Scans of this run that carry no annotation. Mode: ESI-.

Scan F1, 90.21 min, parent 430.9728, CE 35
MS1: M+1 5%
m/z 145.016 ... 126, 169.009 ... 999, 217.203 ... 124, 231.096 ... 112, 281.058 ... 743, 346.912 ... 183, 384.170 ... 124, 385.244 ... 219, 413.341 ... 209, 414.349 ... 145.

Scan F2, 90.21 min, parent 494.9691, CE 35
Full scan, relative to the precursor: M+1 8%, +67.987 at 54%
m/z 431.021 ... 999, 477.268 ... 26.

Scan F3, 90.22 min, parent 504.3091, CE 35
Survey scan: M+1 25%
m/z 195.807 ... 499, 213.986 ... 299, 295.104 ... 294, 324.271 ... 312, 443.154 ... 416, 458.032 ... 530, 459.660 ... 392, 466.003 ... 420, 468.359 ... 549, 485.942 ... 999.

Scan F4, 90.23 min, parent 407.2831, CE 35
m/z 162.921 ... 24, 329.293 ... 34, 343.384 ... 89, 351.240 ... 21, 389.329 ... 999.

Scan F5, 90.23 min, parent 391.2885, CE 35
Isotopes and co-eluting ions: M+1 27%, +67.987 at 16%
m/z 276.266 ... 634, 327.370 ... 140, 329.149 ... 27, 345.278 ... 999, 347.373 ... 27, 355.418 ... 20, 373.284 ... 249, 374.386 ... 41.

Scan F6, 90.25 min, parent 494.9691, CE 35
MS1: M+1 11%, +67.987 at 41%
m/z 431.128 ... 999.

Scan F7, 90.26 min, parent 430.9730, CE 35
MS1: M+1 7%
m/z 152.926 ... 167, 168.932 ... 804, 231.137 ... 117, 269.125 ... 135, 281.007 ... 999, 341.169 ... 103, 384.363 ... 112, 385.174 ... 89, 387.189 ... 143, 413.391 ... 106.

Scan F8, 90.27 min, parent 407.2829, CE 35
m/z 144.942 ... 28, 163.033 ... 20, 329.336 ... 38, 343.376 ... 65, 351.384 ... 21, 389.338 ... 999.

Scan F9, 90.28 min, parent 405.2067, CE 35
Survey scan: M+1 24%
m/z 329.370 ... 28, 343.367 ... 44, 389.390 ... 999.

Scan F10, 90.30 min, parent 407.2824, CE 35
m/z 144.938 ... 21, 329.354 ... 33, 343.413 ... 99, 351.365 ... 20, 389.298 ... 999.

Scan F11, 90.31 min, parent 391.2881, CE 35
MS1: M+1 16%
m/z 276.207 ... 648, 327.358 ... 157, 337.223 ... 21, 345.174 ... 999, 347.402 ... 22, 349.240 ... 25, 358.976 ... 29, 373.445 ... 335, 374.423 ... 58, 375.309 ... 34.

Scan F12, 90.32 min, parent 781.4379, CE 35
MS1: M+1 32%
m/z 311.990 ... 202, 447.469 ... 157, 524.254 ... 126, 531.583 ... 153, 614.222 ... 374, 669.263 ... 146, 735.163 ... 354, 749.253 ... 489, 762.811 ... 999, 763.614 ... 665.

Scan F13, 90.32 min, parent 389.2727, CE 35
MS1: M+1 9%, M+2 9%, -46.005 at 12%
m/z 343.313 ... 52, 371.316 ... 999, 372.302 ... 162, 373.343 ... 112.

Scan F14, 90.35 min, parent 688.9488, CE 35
m/z 430.775 ... 74, 581.095 ... 999, 589.093 ... 25, 605.080 ... 53, 642.763 ... 54, 644.287 ... 23, 645.275 ... 26, 652.107 ... 58, 671.194 ... 35.

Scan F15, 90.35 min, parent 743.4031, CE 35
m/z 255.202 ... 42, 279.305 ... 123, 415.217 ... 52, 507.356 ... 999, 665.353 ... 20, 707.339 ... 21.

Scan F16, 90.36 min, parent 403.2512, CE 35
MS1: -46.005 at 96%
m/z 269.297 ... 243, 328.831 ... 168, 339.190 ... 452, 357.049 ... 347, 359.275 ... 132, 369.308 ... 152, 383.651 ... 147, 385.206 ... 999, 385.993 ... 163, 387.414 ... 648.

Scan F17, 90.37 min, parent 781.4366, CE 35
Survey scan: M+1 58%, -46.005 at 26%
m/z 382.847 ... 261, 451.461 ... 395, 539.488 ... 588, 594.111 ... 554, 734.449 ... 300, 735.264 ... 658, 737.528 ... 999, 745.548 ... 206, 762.930 ... 439, 763.592 ... 504.

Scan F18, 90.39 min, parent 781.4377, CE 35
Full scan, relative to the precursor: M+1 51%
m/z 288.226 ... 503, 557.501 ... 409, 571.214 ... 542, 575.471 ... 409, 661.570 ... 898, 667.211 ... 593, 735.215 ... 668, 737.139 ... 999, 752.579 ... 577, 762.966 ... 826.

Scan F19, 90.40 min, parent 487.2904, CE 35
m/z 279.317 ... 999, 321.207 ... 805, 422.483 ... 238, 425.168 ... 886, 425.770 ... 328, 440.717 ... 546, 443.411 ... 332, 451.228 ... 314, 469.395 ... 814, 470.317 ... 368.

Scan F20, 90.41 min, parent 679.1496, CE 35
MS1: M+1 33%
m/z 567.296 ... 28, 635.265 ... 999, 660.639 ... 51, 661.465 ... 26.

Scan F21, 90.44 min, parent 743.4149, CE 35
m/z 279.344 ... 105, 507.340 ... 999, 665.157 ... 42, 707.570 ... 26.

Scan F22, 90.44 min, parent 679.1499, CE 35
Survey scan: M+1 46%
m/z 425.135 ... 21, 435.179 ... 38, 505.162 ... 42, 509.132 ... 28, 633.275 ... 37, 635.316 ... 999, 661.463 ... 72.

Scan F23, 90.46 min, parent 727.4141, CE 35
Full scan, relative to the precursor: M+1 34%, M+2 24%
m/z 397.445 ... 81, 431.285 ... 40, 532.728 ... 39, 624.896 ... 143, 643.202 ... 150, 665.808 ... 67, 681.235 ... 999, 681.956 ... 41, 682.652 ... 37, 709.476 ... 119.

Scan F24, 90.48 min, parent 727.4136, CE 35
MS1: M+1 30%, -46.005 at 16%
m/z 249.147 ... 183, 280.026 ... 105, 415.292 ... 108, 643.393 ... 70, 645.398 ... 65, 654.703 ... 72, 666.631 ... 103, 680.870 ... 321, 681.491 ... 999, 682.815 ... 172.

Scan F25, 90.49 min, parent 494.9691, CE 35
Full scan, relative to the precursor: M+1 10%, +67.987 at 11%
m/z 430.999 ... 105, 432.108 ... 999, 458.412 ... 22, 477.458 ... 49.

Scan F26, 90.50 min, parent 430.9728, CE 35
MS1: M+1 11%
m/z 144.814 ... 561, 168.884 ... 736, 230.954 ... 280, 268.950 ... 278, 281.031 ... 999, 282.077 ... 398, 385.027 ... 652, 388.274 ... 330, 413.320 ... 587, 414.368 ... 341.

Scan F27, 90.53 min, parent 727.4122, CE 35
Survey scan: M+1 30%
m/z 294.986 ... 36, 397.240 ... 88, 447.203 ... 47, 460.844 ... 47, 624.905 ... 57, 681.272 ... 999, 683.806 ... 42, 705.243 ... 53, 708.590 ... 68, 709.256 ... 67.

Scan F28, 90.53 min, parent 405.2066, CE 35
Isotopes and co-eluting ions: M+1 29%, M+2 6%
m/z 144.971 ... 35, 299.322 ... 22, 349.273 ... 339, 359.413 ... 49, 361.252 ... 67, 387.255 ... 999.

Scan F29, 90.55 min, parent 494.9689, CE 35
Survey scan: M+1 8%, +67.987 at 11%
m/z 431.054 ... 999, 432.032 ... 922, 449.526 ... 22, 477.416 ... 51.

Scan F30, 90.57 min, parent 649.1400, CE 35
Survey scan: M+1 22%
m/z 393.268 ... 64, 451.329 ... 52, 562.396 ... 45, 573.552 ... 102, 594.313 ... 51, 595.512 ... 105, 602.207 ... 43, 603.221 ... 121, 605.218 ... 999, 631.406 ... 122.

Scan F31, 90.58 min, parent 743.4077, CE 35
m/z 279.334 ... 98, 415.425 ... 42, 489.251 ... 21, 507.443 ... 999, 665.196 ... 32, 725.188 ... 22.

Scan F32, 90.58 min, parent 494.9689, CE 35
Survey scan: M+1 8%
m/z 431.044 ... 182, 432.101 ... 999.

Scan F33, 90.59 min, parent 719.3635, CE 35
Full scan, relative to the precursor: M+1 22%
m/z 277.276 ... 653, 425.496 ... 179, 537.276 ... 317, 558.024 ... 216, 619.942 ... 338, 635.075 ... 195, 673.517 ... 228, 675.505 ... 356, 681.482 ... 310, 701.286 ... 999.

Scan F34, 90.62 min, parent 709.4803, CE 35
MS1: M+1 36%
m/z 279.281 ... 999, 280.314 ... 319, 429.484 ... 20, 447.456 ... 157, 448.437 ... 74, 632.495 ... 29.

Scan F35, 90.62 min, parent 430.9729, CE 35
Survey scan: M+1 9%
m/z 145.011 ... 280, 169.014 ... 999, 169.959 ... 137, 231.134 ... 214, 281.045 ... 291, 282.061 ... 358, 340.375 ... 149, 385.201 ... 490, 413.305 ... 275, 414.275 ... 205.

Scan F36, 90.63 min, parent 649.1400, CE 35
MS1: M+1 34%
m/z 248.200 ... 83, 364.216 ... 83, 539.585 ... 64, 576.679 ... 63, 584.557 ... 142, 588.781 ... 64, 602.085 ... 70, 605.286 ... 999, 630.392 ... 207, 631.324 ... 220.

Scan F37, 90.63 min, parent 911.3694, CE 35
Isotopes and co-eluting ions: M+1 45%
m/z 613.428 ... 169, 629.584 ... 132, 827.467 ... 204, 840.315 ... 121, 843.252 ... 220, 847.715 ... 206, 851.526 ... 226, 870.887 ... 293, 874.617 ... 169, 892.457 ... 999.

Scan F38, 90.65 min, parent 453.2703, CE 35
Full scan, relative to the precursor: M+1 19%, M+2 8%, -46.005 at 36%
m/z 407.353 ... 999, 435.222 ... 48.

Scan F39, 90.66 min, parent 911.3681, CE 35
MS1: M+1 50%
m/z 391.671 ... 590, 568.944 ... 601, 646.311 ... 274, 708.004 ... 661, 837.085 ... 908, 852.727 ... 763, 875.605 ... 251, 892.246 ... 352, 893.561 ... 999, 894.899 ... 918.

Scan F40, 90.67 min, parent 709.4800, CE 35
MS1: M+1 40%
m/z 279.264 ... 999, 280.235 ... 263, 447.381 ... 149, 448.233 ... 21, 692.225 ... 21.

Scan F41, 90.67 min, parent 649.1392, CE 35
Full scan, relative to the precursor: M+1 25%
m/z 255.209 ... 73, 285.332 ... 59, 423.381 ... 64, 593.512 ... 93, 594.477 ... 97, 602.164 ... 236, 605.387 ... 999, 621.349 ... 112, 623.886 ... 70, 631.496 ... 103.

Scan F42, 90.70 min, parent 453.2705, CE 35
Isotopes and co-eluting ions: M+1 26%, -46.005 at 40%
m/z 407.325 ... 999, 435.053 ... 65.

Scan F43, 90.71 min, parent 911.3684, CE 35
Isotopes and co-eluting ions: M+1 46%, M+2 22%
m/z 401.430 ... 268, 619.789 ... 276, 739.489 ... 473, 752.935 ... 286, 807.406 ... 893, 848.035 ... 671, 856.832 ... 316, 864.339 ... 754, 874.900 ... 390, 893.532 ... 999.

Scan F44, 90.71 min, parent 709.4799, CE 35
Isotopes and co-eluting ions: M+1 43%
m/z 279.270 ... 999, 280.309 ... 373, 354.335 ... 24, 447.185 ... 165, 448.134 ... 30, 606.641 ... 23.

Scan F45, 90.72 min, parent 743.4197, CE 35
m/z 279.267 ... 140, 412.415 ... 34, 415.399 ... 35, 507.416 ... 999.

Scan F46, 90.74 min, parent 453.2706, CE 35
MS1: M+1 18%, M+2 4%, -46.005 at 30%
m/z 407.352 ... 999, 435.038 ... 38.

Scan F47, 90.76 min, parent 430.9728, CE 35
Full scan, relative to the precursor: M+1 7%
m/z 168.965 ... 999, 169.998 ... 130, 269.192 ... 131, 281.066 ... 862, 282.005 ... 716, 341.340 ... 220, 357.926 ... 83, 371.247 ... 113, 385.196 ... 263, 413.214 ... 248.

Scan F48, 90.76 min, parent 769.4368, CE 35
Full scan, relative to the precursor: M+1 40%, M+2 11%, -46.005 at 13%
m/z 227.123 ... 229, 277.176 ... 208, 459.148 ... 191, 525.497 ... 164, 552.721 ... 285, 685.298 ... 313, 695.000 ... 243, 723.156 ... 890, 733.575 ... 980, 751.139 ... 999.

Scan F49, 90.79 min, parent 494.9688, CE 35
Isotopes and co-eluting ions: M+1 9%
m/z 431.031 ... 999.

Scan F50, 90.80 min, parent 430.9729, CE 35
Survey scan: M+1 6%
m/z 168.902 ... 749, 218.897 ... 28, 230.970 ... 70, 281.069 ... 999, 341.340 ... 27, 387.207 ... 31, 411.003 ... 21, 413.381 ... 26.

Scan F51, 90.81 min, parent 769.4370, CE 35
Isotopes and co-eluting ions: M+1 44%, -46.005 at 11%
m/z 248.938 ... 677, 277.135 ... 408, 476.077 ... 486, 507.253 ... 447, 591.331 ... 710, 621.448 ... 391, 713.568 ... 719, 737.336 ... 666, 751.371 ... 999, 759.029 ... 557.

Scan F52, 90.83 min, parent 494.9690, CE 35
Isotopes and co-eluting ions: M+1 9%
m/z 431.035 ... 999.

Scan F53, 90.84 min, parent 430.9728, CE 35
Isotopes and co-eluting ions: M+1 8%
m/z 169.010 ... 665, 218.893 ... 34, 230.991 ... 119, 281.102 ... 999, 385.073 ... 22, 413.117 ... 51, 415.284 ... 21.

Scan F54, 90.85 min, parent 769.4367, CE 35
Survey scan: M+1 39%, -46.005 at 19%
m/z 277.205 ... 483, 551.177 ... 905, 585.115 ... 999, 679.460 ... 802, 689.634 ... 665, 700.047 ... 510, 709.419 ... 809, 723.103 ... 919, 725.497 ... 637, 751.573 ... 761.

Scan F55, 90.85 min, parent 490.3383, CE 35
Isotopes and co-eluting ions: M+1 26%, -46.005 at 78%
m/z 268.186 ... 30, 318.361 ... 20, 432.274 ... 22, 439.293 ... 22, 444.447 ... 999, 454.134 ... 212, 472.473 ... 26.

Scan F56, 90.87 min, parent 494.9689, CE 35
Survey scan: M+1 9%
m/z 431.092 ... 999.

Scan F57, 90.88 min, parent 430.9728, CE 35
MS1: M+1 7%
m/z 168.935 ... 777, 231.061 ... 84, 260.988 ... 26, 281.100 ... 999, 383.306 ... 40, 413.353 ... 85.

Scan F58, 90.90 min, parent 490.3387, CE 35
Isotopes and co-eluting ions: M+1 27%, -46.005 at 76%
m/z 400.429 ... 22, 444.426 ... 999, 454.277 ... 146, 455.291 ... 33, 472.243 ... 79, 473.152 ... 39.

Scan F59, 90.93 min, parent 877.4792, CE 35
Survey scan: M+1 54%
m/z 445.407 ... 360, 551.249 ... 265, 731.919 ... 345, 735.657 ... 432, 812.974 ... 868, 828.289 ... 235, 831.347 ... 999, 832.679 ... 256, 855.377 ... 397, 860.488 ... 270.

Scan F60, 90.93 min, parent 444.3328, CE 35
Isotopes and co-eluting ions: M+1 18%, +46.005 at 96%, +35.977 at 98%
m/z 143.085 ... 677, 173.061 ... 91, 225.132 ... 105, 270.312 ... 999, 314.327 ... 106, 389.405 ... 122, 398.153 ... 93, 414.310 ... 311, 425.793 ... 259, 426.501 ... 202.

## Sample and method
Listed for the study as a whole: Petroselinum crispum, blank sample
MS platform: LTQ-FT (Thermo Fisher Scientific)
This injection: treatment: cultivation shelf grown; tissue: shoot; cultivar: Paramount; organism: Petroselinum crispum
Data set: LC-MS analysis of parsley
Repository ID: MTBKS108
